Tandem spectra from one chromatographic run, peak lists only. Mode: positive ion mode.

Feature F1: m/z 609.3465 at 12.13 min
idx | m/z | Rel. Int.
1 | 609.3375 | 100
2 | 200.9537 | 57
3 | 226.9516 | 20
4 | 216.9260 | 16
5 | 123.0413 | 15
6 | 237.1087 | 12
7 | 336.9259 | 11
8 | 193.0844 | 10
9 | 177.0883 | 9
10 | 158.9643 | 8
11 | 223.0968 | 8
12 | 606.3734 | 8
13 | 323.1466 | 7
14 | 606.3249 | 6
15 | 90.9775 | 6
16 | 319.1876 | 6
17 | 607.3227 | 5
18 | 279.1569 | 5
19 | 253.1057 | 5
20 | 181.0831 | 5
21 | 317.1820 | 5
22 | 337.1638 | 5
23 | 265.1037 | 5
24 | 351.1738 | 5
25 | 83.0611 | 5
26 | 265.1506 | 5
27 | 251.1269 | 5
28 | 547.2742 | 5
29 | 218.9190 | 4
30 | 607.6915 | 4
31 | 363.1823 | 4
32 | 391.2091 | 4
33 | 353.1591 | 4
34 | 149.0567 | 4
35 | 293.1344 | 4
36 | 254.1432 | 4

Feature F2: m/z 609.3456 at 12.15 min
idx | m/z | Rel. Int.
1 | 609.3395 | 100
2 | 200.9525 | 34
3 | 123.0431 | 19
4 | 216.9209 | 12
5 | 209.0767 | 8
6 | 82.9461 | 8
7 | 179.0685 | 8
8 | 197.0782 | 7
9 | 83.0614 | 6
10 | 607.3314 | 5
11 | 158.9648 | 5
12 | 221.1167 | 5
13 | 195.1001 | 4
14 | 293.1393 | 4
15 | 309.1320 | 4
16 | 235.1323 | 4
17 | 277.1347 | 4
18 | 281.0977 | 4
19 | 147.0046 | 4
20 | 323.1462 | 4
21 | 267.0839 | 3
22 | 237.1478 | 3
23 | 403.2031 | 3
24 | 449.2026 | 3
25 | 208.8904 | 3
26 | 103.0123 | 3
27 | 407.1728 | 3
28 | 307.1179 | 3
29 | 407.2064 | 3
30 | 276.9456 | 3
31 | 351.1779 | 3

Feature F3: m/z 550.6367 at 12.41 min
idx | m/z | Rel. Int.
1 | 550.6287 | 100
2 | 90.9782 | 4
3 | 218.9196 | 3
4 | 123.0428 | 3
5 | 158.9632 | 3
6 | 226.9510 | 3
7 | 216.9231 | 3
8 | 179.0717 | 2
9 | 309.1663 | 2
10 | 80.9482 | 2
11 | 195.1007 | 2
12 | 197.0807 | 2
13 | 193.0837 | 1
14 | 223.0951 | 1
15 | 235.1323 | 1
16 | 221.1142 | 1
17 | 253.1357 | 1
18 | 104.9900 | 1
19 | 161.1030 | 1
20 | 305.2072 | 1
21 | 335.1797 | 1
22 | 121.0621 | 1
23 | 103.0147 | 1
24 | 181.0820 | 1
25 | 363.2107 | 1
26 | 345.0894 | 1
27 | 137.0575 | 1
28 | 277.1430 | 1
29 | 251.1259 | 1
30 | 309.1300 | 1
31 | 381.1544 | 1
32 | 481.2939 | 1
33 | 547.3268 | 1

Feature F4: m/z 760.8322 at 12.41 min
idx | m/z | Rel. Int.
1 | 226.9526 | 100
2 | 216.9241 | 42
3 | 420.8840 | 26
4 | 352.8965 | 25
5 | 200.9563 | 20
6 | 354.9008 | 18
7 | 362.9263 | 17
8 | 218.9273 | 12
9 | 430.9106 | 11
10 | 422.8852 | 10
11 | 488.8688 | 9
12 | 341.1563 | 9
13 | 162.9943 | 8
14 | 265.1039 | 7
15 | 757.4225 | 6
16 | 267.1180 | 6
17 | 371.1632 | 6
18 | 99.0479 | 6
19 | 221.1187 | 6
20 | 251.1271 | 6
21 | 391.2115 | 6
22 | 405.3481 | 6
23 | 181.0816 | 6
24 | 149.0583 | 5
25 | 237.1090 | 5
26 | 284.9061 | 5
27 | 305.1079 | 5
28 | 323.0052 | 5
29 | 225.0772 | 5
30 | 697.6421 | 5
31 | 326.9071 | 5
32 | 425.2136 | 5
33 | 489.2046 | 5
34 | 421.8831 | 5
35 | 223.0930 | 5
36 | 209.0845 | 5

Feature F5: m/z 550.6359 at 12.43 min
idx | m/z | Rel. Int.
1 | 550.6291 | 100
2 | 218.9196 | 5
3 | 216.9229 | 4
4 | 298.3508 | 4
5 | 123.0419 | 4
6 | 158.9636 | 3
7 | 90.9766 | 3
8 | 267.1177 | 2
9 | 181.0861 | 2
10 | 363.1837 | 2
11 | 197.0816 | 2
12 | 307.1505 | 2
13 | 208.8940 | 2
14 | 179.0707 | 1
15 | 548.6130 | 1
16 | 162.9970 | 1
17 | 209.0836 | 1
18 | 193.0892 | 1
19 | 253.1075 | 1
20 | 277.1473 | 1
21 | 279.1193 | 1
22 | 137.0610 | 1
23 | 263.1564 | 1
24 | 487.4124 | 1
25 | 207.0616 | 1
26 | 379.2161 | 1
27 | 191.0658 | 1
28 | 375.2188 | 1
29 | 82.9467 | 1
30 | 132.9870 | 1
31 | 159.0395 | 1
32 | 164.0838 | 1
33 | 309.1350 | 1
34 | 350.1687 | 1
35 | 493.2938 | 1

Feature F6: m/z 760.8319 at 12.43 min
idx | m/z | Rel. Int.
1 | 226.9534 | 100
2 | 216.9231 | 65
3 | 352.9018 | 32
4 | 158.9640 | 23
5 | 430.9134 | 20
6 | 420.8897 | 18
7 | 362.9208 | 14
8 | 422.8875 | 12
9 | 218.9239 | 12
10 | 354.8925 | 12
11 | 488.8752 | 10
12 | 103.0136 | 10
13 | 283.1151 | 9
14 | 123.0421 | 9
15 | 251.1275 | 9
16 | 200.9558 | 8
17 | 175.0343 | 7
18 | 420.9924 | 7
19 | 556.8602 | 7
20 | 193.0831 | 7
21 | 336.9360 | 7
22 | 137.0547 | 7
23 | 342.8676 | 7
24 | 295.1541 | 7
25 | 758.6178 | 6
26 | 294.9365 | 6
27 | 561.2478 | 6
28 | 284.9853 | 6
29 | 310.9231 | 6
30 | 246.9873 | 5
31 | 257.0765 | 5

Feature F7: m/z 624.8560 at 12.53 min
idx | m/z | Rel. Int.
1 | 622.0291 | 100
2 | 623.0341 | 15
3 | 226.9527 | 11
4 | 540.0069 | 9
5 | 477.9886 | 6
6 | 216.9239 | 6
7 | 158.9642 | 5
8 | 558.0173 | 5
9 | 123.0417 | 4
10 | 253.1040 | 2
11 | 352.8972 | 2
12 | 193.0892 | 2
13 | 455.9857 | 2
14 | 200.9536 | 2
15 | 475.9954 | 2
16 | 235.1322 | 2
17 | 218.9198 | 2
18 | 541.0158 | 2
19 | 195.0985 | 2
20 | 237.1102 | 2
21 | 80.9487 | 2
22 | 289.9474 | 2
23 | 362.9200 | 2
24 | 177.0884 | 1
25 | 319.1315 | 1
26 | 397.2086 | 1
27 | 393.9701 | 1
28 | 159.0393 | 1
29 | 137.0578 | 1
30 | 205.0535 | 1
31 | 379.2186 | 1
32 | 121.0629 | 1
33 | 413.9837 | 1
34 | 623.3255 | 1
35 | 415.9707 | 1

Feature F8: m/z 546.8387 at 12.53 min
idx | m/z | Rel. Int.
1 | 216.9229 | 100
2 | 226.9517 | 54
3 | 218.9197 | 32
4 | 545.2594 | 19
5 | 158.9643 | 18
6 | 123.0418 | 17
7 | 121.0637 | 14
8 | 223.0988 | 13
9 | 90.9764 | 12
10 | 205.0434 | 11
11 | 293.1346 | 11
12 | 206.8916 | 10
13 | 193.0839 | 10
14 | 412.8539 | 9
15 | 211.0946 | 9
16 | 80.9501 | 8
17 | 341.1595 | 8
18 | 209.0799 | 7
19 | 352.8995 | 7
20 | 376.9084 | 7
21 | 513.8046 | 7
22 | 181.0824 | 7
23 | 323.1422 | 7
24 | 473.3440 | 7
25 | 198.0902 | 7
26 | 339.0487 | 7
27 | 410.8605 | 7

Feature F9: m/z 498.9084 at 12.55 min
idx | m/z | Rel. Int.
1 | 226.9529 | 100
2 | 158.9641 | 42
3 | 90.9774 | 14
4 | 197.0791 | 11
5 | 253.1057 | 11
6 | 123.0412 | 11
7 | 497.2394 | 9
8 | 181.0819 | 9
9 | 195.1018 | 8
10 | 237.1111 | 7
11 | 362.9260 | 6
12 | 235.1311 | 5
13 | 227.9561 | 5
14 | 294.9382 | 5
15 | 251.1256 | 5
16 | 367.1749 | 5
17 | 496.2625 | 4
18 | 324.1492 | 4
19 | 283.1254 | 4
20 | 297.1327 | 4
21 | 249.1051 | 4
22 | 295.1496 | 4
23 | 351.1715 | 4
24 | 223.0973 | 3
25 | 267.1197 | 3
26 | 83.0610 | 3
27 | 104.9911 | 3
28 | 165.0539 | 3
29 | 239.1253 | 3
30 | 295.1223 | 3
31 | 177.0941 | 3
32 | 182.0855 | 3
33 | 196.0713 | 3
34 | 122.0651 | 3
35 | 253.1356 | 3
36 | 309.1581 | 3

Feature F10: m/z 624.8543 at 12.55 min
idx | m/z | Rel. Int.
1 | 622.0282 | 100
2 | 540.0049 | 14
3 | 623.0330 | 14
4 | 226.9531 | 13
5 | 216.9240 | 6
6 | 123.0399 | 5
7 | 90.9764 | 4
8 | 477.9830 | 4
9 | 475.9961 | 4
10 | 558.0101 | 3
11 | 331.9534 | 3
12 | 158.9646 | 3
13 | 352.8953 | 2
14 | 413.9758 | 2
15 | 487.2459 | 2
16 | 393.9674 | 2
17 | 218.9215 | 2
18 | 179.0687 | 2
19 | 193.0843 | 2
20 | 197.0809 | 2
21 | 541.0092 | 2
22 | 200.9518 | 2
23 | 355.1459 | 1
24 | 415.9645 | 1
25 | 195.1020 | 1
26 | 367.1770 | 1
27 | 125.9888 | 1
28 | 414.9543 | 1
29 | 121.0620 | 1
30 | 227.9529 | 1
31 | 354.8921 | 1
32 | 295.1487 | 1
33 | 407.1990 | 1
34 | 310.1406 | 1
35 | 331.1862 | 1
36 | 289.9464 | 1

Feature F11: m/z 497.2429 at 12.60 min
idx | m/z | Rel. Int.
1 | 158.9653 | 100
2 | 90.9772 | 98
3 | 226.9519 | 45
4 | 123.0424 | 21
5 | 209.0796 | 14
6 | 237.1078 | 12
7 | 193.0841 | 12
8 | 181.0853 | 10
9 | 235.0995 | 10
10 | 495.2374 | 8
11 | 216.9221 | 8
12 | 295.1470 | 8
13 | 307.1485 | 8
14 | 497.2419 | 7
15 | 318.8015 | 7
16 | 387.2246 | 6
17 | 175.0348 | 6
18 | 195.0987 | 6
19 | 223.0923 | 6
20 | 235.1306 | 6
21 | 166.0649 | 6
22 | 121.0593 | 6
23 | 369.1922 | 6
24 | 249.1105 | 6
25 | 265.1028 | 5
26 | 279.1229 | 5
27 | 309.1324 | 5
28 | 267.1205 | 5
29 | 295.1154 | 5

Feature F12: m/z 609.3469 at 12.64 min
idx | m/z | Rel. Int.
1 | 609.3402 | 100
2 | 200.9515 | 70
3 | 158.9638 | 16
4 | 226.9539 | 14
5 | 336.9273 | 12
6 | 237.1162 | 7
7 | 123.0405 | 7
8 | 216.9218 | 7
9 | 607.3171 | 5
10 | 181.0851 | 5
11 | 209.0844 | 5
12 | 164.0804 | 5
13 | 193.0841 | 5
14 | 251.0836 | 5
15 | 307.1505 | 5
16 | 218.9182 | 5
17 | 255.1219 | 4
18 | 311.1467 | 4
19 | 132.9894 | 4
20 | 293.1770 | 4
21 | 121.0653 | 4
22 | 309.1737 | 4
23 | 82.9487 | 4
24 | 137.0604 | 4
25 | 235.0892 | 3
26 | 283.1206 | 3
27 | 307.1125 | 3
28 | 344.2019 | 3
29 | 203.1124 | 3
30 | 381.1714 | 3
31 | 337.1780 | 3

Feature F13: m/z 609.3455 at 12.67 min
idx | m/z | Rel. Int.
1 | 609.3408 | 100
2 | 200.9533 | 63
3 | 123.0421 | 12
4 | 336.9208 | 11
5 | 237.1171 | 10
6 | 226.9514 | 9
7 | 216.9238 | 7
8 | 235.1301 | 6
9 | 194.0913 | 6
10 | 218.9223 | 5
11 | 205.0457 | 5
12 | 193.0838 | 4
13 | 309.1740 | 4
14 | 181.0835 | 4
15 | 207.0964 | 4
16 | 239.0508 | 4
17 | 191.0690 | 4
18 | 268.1294 | 4
19 | 124.0466 | 4
20 | 359.1728 | 3
21 | 419.2019 | 3
22 | 291.1566 | 3
23 | 335.1527 | 3
24 | 288.9465 | 3
25 | 159.0398 | 3
26 | 369.1930 | 3
27 | 607.3082 | 3
28 | 179.0705 | 3
29 | 269.1295 | 3

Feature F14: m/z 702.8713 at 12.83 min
idx | m/z | Rel. Int.
1 | 226.9520 | 100
2 | 362.9289 | 15
3 | 123.0426 | 12
4 | 158.9634 | 9
5 | 218.9233 | 9
6 | 216.9223 | 9
7 | 294.9379 | 8
8 | 235.1282 | 8
9 | 251.1249 | 7
10 | 430.9161 | 7
11 | 227.9601 | 7
12 | 200.9517 | 7
13 | 90.9785 | 6
14 | 351.1754 | 6
15 | 211.0970 | 5
16 | 195.0985 | 5
17 | 253.1035 | 5
18 | 197.0819 | 5
19 | 699.6239 | 5
20 | 121.0624 | 4
21 | 283.1170 | 4
22 | 700.6325 | 4
23 | 269.1414 | 4
24 | 296.8660 | 4
25 | 699.9932 | 4
26 | 462.8719 | 4
27 | 363.2096 | 4
28 | 671.3879 | 4
29 | 306.9398 | 4
30 | 360.3319 | 4
31 | 455.2002 | 4

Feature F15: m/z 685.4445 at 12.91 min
idx | m/z | Rel. Int.
1 | 685.4364 | 100
2 | 216.9247 | 72
3 | 226.9511 | 62
4 | 683.6287 | 27
5 | 218.9182 | 25
6 | 137.0574 | 16
7 | 181.0853 | 15
8 | 158.9637 | 11
9 | 200.9494 | 9
10 | 293.1389 | 9
11 | 208.8913 | 9
12 | 352.8929 | 9
13 | 295.1515 | 8
14 | 205.0491 | 8
15 | 251.1301 | 8
16 | 267.1138 | 7
17 | 80.9436 | 7
18 | 195.1024 | 7
19 | 209.0842 | 7
20 | 311.1456 | 7
21 | 351.1842 | 7
22 | 123.0436 | 6
23 | 481.0709 | 6
24 | 342.8717 | 6
25 | 627.5623 | 6
26 | 71.0869 | 6
27 | 179.1033 | 6
28 | 235.1278 | 6
29 | 683.3588 | 6
30 | 410.8578 | 6
31 | 372.1714 | 6
32 | 219.0284 | 6
33 | 683.5548 | 6
34 | 336.9248 | 6
35 | 288.9440 | 5

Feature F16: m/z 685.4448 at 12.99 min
idx | m/z | Rel. Int.
1 | 216.9235 | 100
2 | 226.9542 | 69
3 | 218.9204 | 27
4 | 200.9533 | 23
5 | 683.6282 | 19
6 | 309.1397 | 16
7 | 193.0842 | 15
8 | 158.9653 | 12
9 | 410.8505 | 12
10 | 197.0803 | 12
11 | 208.8959 | 11
12 | 90.9752 | 11
13 | 123.0411 | 11
14 | 251.1291 | 10
15 | 191.0269 | 10
16 | 297.1541 | 9
17 | 205.0437 | 9
18 | 352.8996 | 9
19 | 299.1100 | 9
20 | 379.1844 | 9
21 | 265.1093 | 9
22 | 137.0562 | 8
23 | 342.8794 | 8
24 | 683.6718 | 8
25 | 162.9948 | 8
26 | 177.0907 | 7
27 | 412.8591 | 7
28 | 493.2496 | 7
29 | 265.1416 | 7

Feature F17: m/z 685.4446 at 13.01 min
idx | m/z | Rel. Int.
1 | 685.4351 | 100
2 | 216.9240 | 12
3 | 226.9523 | 10
4 | 158.9656 | 3
5 | 683.6392 | 3
6 | 344.8652 | 3
7 | 90.9758 | 2
8 | 209.0780 | 2
9 | 218.9224 | 2
10 | 181.0904 | 2
11 | 354.8976 | 2
12 | 80.9470 | 2
13 | 285.1456 | 2
14 | 208.8911 | 2
15 | 412.8546 | 1
16 | 293.1415 | 1
17 | 309.1645 | 1
18 | 410.8536 | 1
19 | 265.1094 | 1
20 | 237.1120 | 1
21 | 263.1638 | 1
22 | 195.1013 | 1
23 | 149.0654 | 1
24 | 343.8905 | 1
25 | 683.3578 | 1
26 | 193.0855 | 1
27 | 336.9247 | 1
28 | 137.0556 | 1
29 | 325.1534 | 1
30 | 381.1926 | 1
31 | 261.1110 | 1
32 | 181.0479 | 1

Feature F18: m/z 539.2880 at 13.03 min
idx | m/z | Rel. Int.
1 | 200.9529 | 100
2 | 284.2953 | 14
3 | 537.2584 | 14
4 | 158.9653 | 13
5 | 123.0420 | 13
6 | 218.9214 | 11
7 | 283.2622 | 8
8 | 179.1069 | 8
9 | 64.9782 | 8
10 | 237.1107 | 8
11 | 90.9771 | 8
12 | 309.1358 | 8
13 | 311.2954 | 8
14 | 226.9518 | 8
15 | 216.9266 | 7
16 | 208.8938 | 7
17 | 295.1136 | 7
18 | 223.0958 | 7
19 | 251.1299 | 7
20 | 307.1608 | 6
21 | 197.0782 | 6
22 | 205.0479 | 6
23 | 256.2644 | 6
24 | 257.2708 | 6
25 | 149.0550 | 6
26 | 179.0683 | 6
27 | 193.0844 | 6
28 | 295.1595 | 5
29 | 351.1808 | 5
30 | 283.1178 | 5
31 | 91.9817 | 5
32 | 267.0853 | 5
33 | 536.6196 | 5
34 | 279.1217 | 5
35 | 132.9931 | 5
36 | 309.1651 | 5

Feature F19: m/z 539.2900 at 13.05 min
idx | m/z | Rel. Int.
1 | 200.9525 | 100
2 | 537.2627 | 16
3 | 158.9648 | 15
4 | 311.2957 | 15
5 | 103.0148 | 12
6 | 216.9210 | 11
7 | 64.9782 | 11
8 | 256.2639 | 10
9 | 351.1746 | 10
10 | 123.0429 | 9
11 | 195.0992 | 8
12 | 235.1324 | 8
13 | 226.9518 | 8
14 | 277.1432 | 8
15 | 179.0693 | 8
16 | 82.9448 | 7
17 | 481.2665 | 7
18 | 197.0781 | 7
19 | 237.1180 | 7
20 | 181.0888 | 7
21 | 177.0864 | 7
22 | 312.3044 | 7
23 | 274.2771 | 7
24 | 285.3034 | 6
25 | 536.6063 | 6
26 | 323.1546 | 6
27 | 223.0973 | 6
28 | 233.1151 | 6
29 | 90.9773 | 6
30 | 138.0671 | 6
31 | 193.0795 | 6
32 | 336.8016 | 5
33 | 341.1530 | 5
34 | 206.8919 | 5
35 | 374.2117 | 5

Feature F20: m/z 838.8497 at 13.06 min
idx | m/z | Rel. Int.
1 | 226.9521 | 100
2 | 430.9160 | 55
3 | 362.9280 | 49
4 | 158.9637 | 14
5 | 498.9044 | 10
6 | 294.9447 | 10
7 | 336.9259 | 7
8 | 216.9232 | 7
9 | 90.9762 | 6
10 | 572.8500 | 5
11 | 301.0026 | 5
12 | 431.9160 | 5
13 | 514.8887 | 5
14 | 835.4604 | 5
15 | 566.8851 | 5
16 | 183.0635 | 4
17 | 394.8785 | 4
18 | 157.0233 | 4
19 | 499.1221 | 4
20 | 634.8759 | 4
21 | 265.1032 | 4
22 | 441.2236 | 4
23 | 455.0862 | 4
24 | 367.1932 | 4
25 | 295.0521 | 4
26 | 123.0402 | 3
27 | 173.0783 | 3
28 | 255.1157 | 3
29 | 311.1501 | 3
30 | 581.3309 | 3

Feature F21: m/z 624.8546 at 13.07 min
idx | m/z | Rel. Int.
1 | 622.0291 | 100
2 | 623.0319 | 23
3 | 540.0061 | 16
4 | 226.9526 | 13
5 | 216.9248 | 12
6 | 158.9639 | 5
7 | 477.9919 | 4
8 | 218.9217 | 4
9 | 200.9522 | 4
10 | 541.0110 | 3
11 | 352.8975 | 3
12 | 455.9891 | 2
13 | 90.9779 | 2
14 | 295.1489 | 2
15 | 279.1543 | 2
16 | 413.9811 | 2
17 | 293.1338 | 2
18 | 558.0068 | 2
19 | 354.9053 | 2
20 | 475.9922 | 2
21 | 287.9492 | 2
22 | 209.0780 | 1
23 | 251.1241 | 1
24 | 272.9760 | 1
25 | 197.0793 | 1
26 | 323.1431 | 1
27 | 227.9546 | 1
28 | 227.9850 | 1
29 | 309.9520 | 1
30 | 137.0613 | 1
31 | 152.0480 | 1
32 | 267.1159 | 1
33 | 415.9637 | 1
34 | 235.1267 | 1
35 | 296.1593 | 1
36 | 284.9880 | 1

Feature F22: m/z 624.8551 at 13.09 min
idx | m/z | Rel. Int.
1 | 622.0283 | 100
2 | 226.9531 | 24
3 | 623.0291 | 19
4 | 216.9236 | 12
5 | 539.9981 | 8
6 | 158.9656 | 8
7 | 477.9873 | 6
8 | 90.9776 | 5
9 | 558.0051 | 4
10 | 218.9200 | 4
11 | 475.9948 | 3
12 | 123.0416 | 3
13 | 200.9521 | 3
14 | 80.9479 | 3
15 | 352.8874 | 2
16 | 393.9824 | 2
17 | 455.9922 | 2
18 | 623.3493 | 2
19 | 420.8811 | 2
20 | 175.0325 | 2
21 | 287.9543 | 2
22 | 373.9746 | 2
23 | 181.0857 | 2
24 | 284.8323 | 2
25 | 209.0768 | 2
26 | 290.9206 | 1
27 | 413.9751 | 1
28 | 235.1306 | 1
29 | 622.4048 | 1
30 | 291.1348 | 1
31 | 197.0737 | 1
32 | 309.9517 | 1
33 | 351.1376 | 1

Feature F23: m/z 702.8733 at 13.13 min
idx | m/z | Rel. Int.
1 | 226.9528 | 100
2 | 158.9649 | 18
3 | 362.9275 | 16
4 | 430.9158 | 8
5 | 227.9539 | 7
6 | 90.9771 | 7
7 | 200.9526 | 5
8 | 294.9396 | 5
9 | 177.0848 | 2
10 | 363.9331 | 2
11 | 228.9559 | 1
12 | 362.8689 | 1
13 | 243.9477 | 1
14 | 498.8978 | 1
15 | 216.9263 | 1
16 | 232.9126 | 1
17 | 253.1047 | 1

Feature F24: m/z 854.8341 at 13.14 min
idx | m/z | Rel. Int.
1 | 226.9527 | 100
2 | 378.9158 | 44
3 | 310.9308 | 39
4 | 514.8900 | 34
5 | 446.9041 | 29
6 | 582.8759 | 23
7 | 447.8996 | 20
8 | 158.9637 | 18
9 | 200.9543 | 15
10 | 362.9284 | 13
11 | 430.9108 | 12
12 | 472.9040 | 9
13 | 294.9388 | 9
14 | 420.8905 | 9
15 | 515.8966 | 8
16 | 650.8604 | 8
17 | 137.0607 | 8
18 | 439.2007 | 7
19 | 523.1192 | 7
20 | 242.9371 | 6
21 | 498.9010 | 6
22 | 198.9573 | 6
23 | 452.9539 | 6
24 | 530.8592 | 6
25 | 708.8242 | 6
26 | 566.8864 | 5
27 | 718.8416 | 5
28 | 444.9103 | 5

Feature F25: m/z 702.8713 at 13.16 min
idx | m/z | Rel. Int.
1 | 226.9526 | 100
2 | 362.9251 | 21
3 | 158.9649 | 16
4 | 430.9146 | 15
5 | 294.9392 | 10
6 | 227.9556 | 5
7 | 90.9771 | 4
8 | 363.9297 | 2
9 | 200.9513 | 2
10 | 431.9133 | 2
11 | 228.9571 | 1
12 | 230.9930 | 1

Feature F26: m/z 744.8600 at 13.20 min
idx | m/z | Rel. Int.
1 | 200.9528 | 100
2 | 336.9269 | 92
3 | 404.9124 | 41
4 | 472.9020 | 23
5 | 226.9513 | 21
6 | 446.8992 | 7
7 | 268.9405 | 6
8 | 158.9633 | 6
9 | 337.9317 | 6
10 | 378.9153 | 6
11 | 362.9280 | 5
12 | 514.8888 | 5
13 | 540.8933 | 4
14 | 310.9296 | 4
15 | 201.9560 | 3
16 | 420.8901 | 3
17 | 90.9751 | 3
18 | 174.9586 | 3
19 | 216.9269 | 2
20 | 64.9769 | 2
21 | 209.0787 | 2
22 | 423.7785 | 2
23 | 718.8588 | 2

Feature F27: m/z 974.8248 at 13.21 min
idx | m/z | Rel. Int.
1 | 430.9143 | 100
2 | 226.9521 | 61
3 | 362.9286 | 57
4 | 566.8893 | 44
5 | 498.9031 | 29
6 | 634.8745 | 21
7 | 294.9380 | 12
8 | 702.8652 | 11
9 | 770.8546 | 9
10 | 158.9679 | 9
11 | 431.9171 | 7
12 | 567.8834 | 5
13 | 336.9236 | 4
14 | 363.9340 | 4
15 | 838.8296 | 3
16 | 299.0767 | 3
17 | 228.9568 | 3
18 | 432.8642 | 3

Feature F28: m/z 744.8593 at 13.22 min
idx | m/z | Rel. Int.
1 | 336.9292 | 100
2 | 200.9531 | 92
3 | 404.9145 | 31
4 | 226.9523 | 25
5 | 472.9014 | 17
6 | 158.9642 | 6
7 | 582.8780 | 5
8 | 201.9531 | 4
9 | 268.9432 | 4
10 | 514.8842 | 3
11 | 540.8920 | 3
12 | 337.9333 | 3
13 | 378.9150 | 3
14 | 405.9176 | 3
15 | 264.9349 | 2
16 | 362.9281 | 2
17 | 306.8982 | 2
18 | 90.9787 | 2
19 | 294.9426 | 2
20 | 338.0050 | 2
21 | 123.0434 | 2
22 | 169.0903 | 2
23 | 310.9296 | 2

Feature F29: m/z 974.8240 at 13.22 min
idx | m/z | Rel. Int.
1 | 430.9140 | 100
2 | 226.9527 | 56
3 | 566.8895 | 49
4 | 498.9006 | 45
5 | 362.9279 | 42
6 | 634.8716 | 23
7 | 702.8655 | 17
8 | 158.9641 | 13
9 | 770.8441 | 8
10 | 294.9399 | 7
11 | 90.9781 | 6
12 | 431.9099 | 6
13 | 567.9017 | 5
14 | 472.8987 | 5
15 | 838.8373 | 5
16 | 200.9518 | 4
17 | 446.8959 | 3
18 | 568.8960 | 3
19 | 442.8940 | 3
20 | 838.7281 | 3
21 | 570.8290 | 3
22 | 887.1068 | 3
23 | 499.9054 | 3

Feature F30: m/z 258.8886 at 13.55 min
idx | m/z | Rel. Int.
1 | 84.9603 | 100
2 | 172.9900 | 32
3 | 158.9310 | 26
4 | 190.8759 | 22
5 | 208.8843 | 20
6 | 130.9805 | 18
7 | 182.9840 | 17
8 | 226.8944 | 16
9 | 70.9583 | 15
10 | 97.9713 | 15
11 | 72.9381 | 14
12 | 113.9628 | 14
13 | 156.9670 | 14
14 | 143.8819 | 13
15 | 191.0015 | 12
16 | 189.8775 | 12
17 | 197.8914 | 11
18 | 115.9611 | 11
19 | 200.8712 | 11
20 | 191.8807 | 10
21 | 123.0805 | 10
22 | 172.9556 | 10
23 | 112.9920 | 10
24 | 141.9627 | 10
25 | 186.9711 | 9
26 | 131.9725 | 9
27 | 180.8887 | 9
28 | 100.9692 | 9
29 | 102.9709 | 9
30 | 196.9169 | 9
31 | 237.9081 | 8
32 | 202.8961 | 8
33 | 90.9054 | 8
34 | 173.9998 | 8
35 | 174.9009 | 8
36 | 212.8855 | 8

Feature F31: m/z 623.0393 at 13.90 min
idx | m/z | Rel. Int.
1 | 623.0332 | 100
2 | 540.0065 | 81
3 | 558.0176 | 29
4 | 477.9895 | 26
5 | 393.9717 | 18
6 | 475.9943 | 17
7 | 415.9720 | 12
8 | 413.9775 | 11
9 | 541.0082 | 10
10 | 455.9875 | 10
11 | 331.9545 | 8
12 | 289.9455 | 6
13 | 329.9581 | 4
14 | 478.9898 | 4
15 | 457.9824 | 4
16 | 351.9604 | 4

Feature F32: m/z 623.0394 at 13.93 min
idx | m/z | Rel. Int.
1 | 623.0325 | 100
2 | 540.0068 | 92
3 | 477.9892 | 28
4 | 558.0184 | 25
5 | 475.9960 | 17
6 | 393.9712 | 16
7 | 455.9878 | 14
8 | 541.0093 | 12
9 | 415.9727 | 12
10 | 413.9770 | 11
11 | 331.9571 | 6
12 | 289.9454 | 5
13 | 351.9628 | 5
14 | 353.9559 | 4
15 | 457.9856 | 4
16 | 559.0181 | 4

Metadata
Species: Homo sapiens
Mass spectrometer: maXis
Study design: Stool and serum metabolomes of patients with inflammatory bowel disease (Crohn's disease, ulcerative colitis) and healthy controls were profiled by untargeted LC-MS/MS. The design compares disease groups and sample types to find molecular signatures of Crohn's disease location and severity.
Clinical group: Crohn's disease
Material: feces
Data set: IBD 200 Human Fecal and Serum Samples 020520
